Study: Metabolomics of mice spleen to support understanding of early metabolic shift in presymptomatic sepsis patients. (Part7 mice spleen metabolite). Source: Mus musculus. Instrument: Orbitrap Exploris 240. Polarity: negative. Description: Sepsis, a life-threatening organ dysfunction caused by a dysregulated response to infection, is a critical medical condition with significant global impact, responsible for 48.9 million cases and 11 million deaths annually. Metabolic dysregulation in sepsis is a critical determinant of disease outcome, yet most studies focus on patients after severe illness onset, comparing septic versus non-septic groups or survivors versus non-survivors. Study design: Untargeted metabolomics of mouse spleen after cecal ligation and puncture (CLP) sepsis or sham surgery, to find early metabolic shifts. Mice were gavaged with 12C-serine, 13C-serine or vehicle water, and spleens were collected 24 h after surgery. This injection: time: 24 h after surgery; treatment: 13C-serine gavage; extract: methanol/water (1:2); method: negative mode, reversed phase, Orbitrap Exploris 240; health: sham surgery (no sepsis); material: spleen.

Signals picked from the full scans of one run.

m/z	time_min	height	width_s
437.235	6.80	6.7e4	3
125.873	6.81	4.9e5	7
442.217	6.81	4.9e5	3
229.874	6.81	1.8e5	24
149.887	6.81	1.3e5	43
153.900	6.81	9.8e4	43
170.833	6.81	7.6e4	15
231.871	6.81	6.2e4	10
293.114	6.82	2.2e5	3
461.089	6.82	1.3e5	3
348.156	6.82	1.1e5	3
364.201	6.82	9.2e4	3
451.061	6.82	7.9e4	3
384.155	6.82	6.1e4	3
606.387	6.83	1.2e5	4
428.201	6.83	1.0e5	2
472.228	6.83	6.5e4	2
271.065	6.83	6.3e4	3
377.081	6.84	5.5e5	3
463.199	6.84	4.3e5	3
314.209	6.84	4.0e5	3
886.394	6.84	3.2e5	2
406.084	6.84	3.2e5	3
420.083	6.84	2.7e5	3
445.068	6.84	2.3e5	3
413.131	6.84	2.0e5	3
376.073	6.84	1.8e5	3
367.052	6.84	1.7e5	3
435.056	6.84	1.7e5	3
330.204	6.84	1.7e5	3
313.132	6.84	1.6e5	3
410.054	6.84	1.6e5	3
418.084	6.84	1.5e5	3
608.230	6.84	1.5e5	2
490.066	6.84	1.4e5	3
393.124	6.84	1.4e5	3
523.011	6.84	1.3e5	3
425.027	6.84	1.3e5	3
513.055	6.84	1.1e5	3
407.114	6.84	1.1e5	2
609.236	6.84	9.9e4	3
381.076	6.84	9.2e4	3
362.133	6.84	8.5e4	3
475.102	6.84	7.9e4	3
366.044	6.84	7.7e4	3
590.999	6.84	7.5e4	3
426.034	6.84	7.2e4	3
369.049	6.84	6.9e4	3
481.118	6.84	6.4e4	3
335.114	6.84	6.3e4	3
594.331	6.84	6.1e4	3
658.986	6.84	6.1e4	3
300.193	6.85	4.4e5	3
236.979	6.85	8.7e4	4
230.140	6.85	7.7e4	3
692.255	6.87	3.1e5	3
614.239	6.87	2.5e5	3
641.258	6.87	2.4e5	3
357.214	6.87	1.9e5	6
340.224	6.87	1.7e5	3
637.245	6.87	1.3e5	3
578.263	6.87	1.2e5	3
723.186	6.87	8.9e4	3
713.157	6.87	7.8e4	3
937.459	6.88	3.4e5	3
172.098	6.89	9.3e4	5
92.920	6.89	8.8e4	41
371.230	6.89	8.4e4	5
545.252	6.90	5.7e5	3
350.151	6.90	2.6e5	3
357.128	6.90	2.1e5	3
289.141	6.90	1.8e5	3
330.204	6.90	1.3e5	3
362.209	6.90	1.2e5	3
243.135	6.90	1.0e5	3
405.251	6.90	7.9e4	3
221.843	6.90	6.8e4	23
562.268	6.91	2.3e5	3
617.331	6.91	9.4e4	3
478.037	6.91	7.9e4	3
456.063	6.92	3.1e5	3
446.034	6.92	2.1e5	3
372.214	6.92	1.3e5	5
488.066	6.92	9.7e4	3
379.128	6.92	9.2e4	3
358.198	6.92	8.0e4	5
436.005	6.92	7.8e4	3
498.095	6.92	7.4e4	2
448.031	6.92	6.4e4	3
461.089	6.93	1.7e5	3
243.890	6.93	1.4e5	43
384.154	6.93	1.3e5	3
451.060	6.93	1.1e5	3
430.160	6.93	9.8e4	3
723.336	6.93	7.0e4	3
133.907	6.94	6.7e4	19
163.847	6.94	6.5e4	9
522.050	6.94	6.3e4	2
344.219	6.94	6.1e4	3
748.848	6.95	1.8e5	3
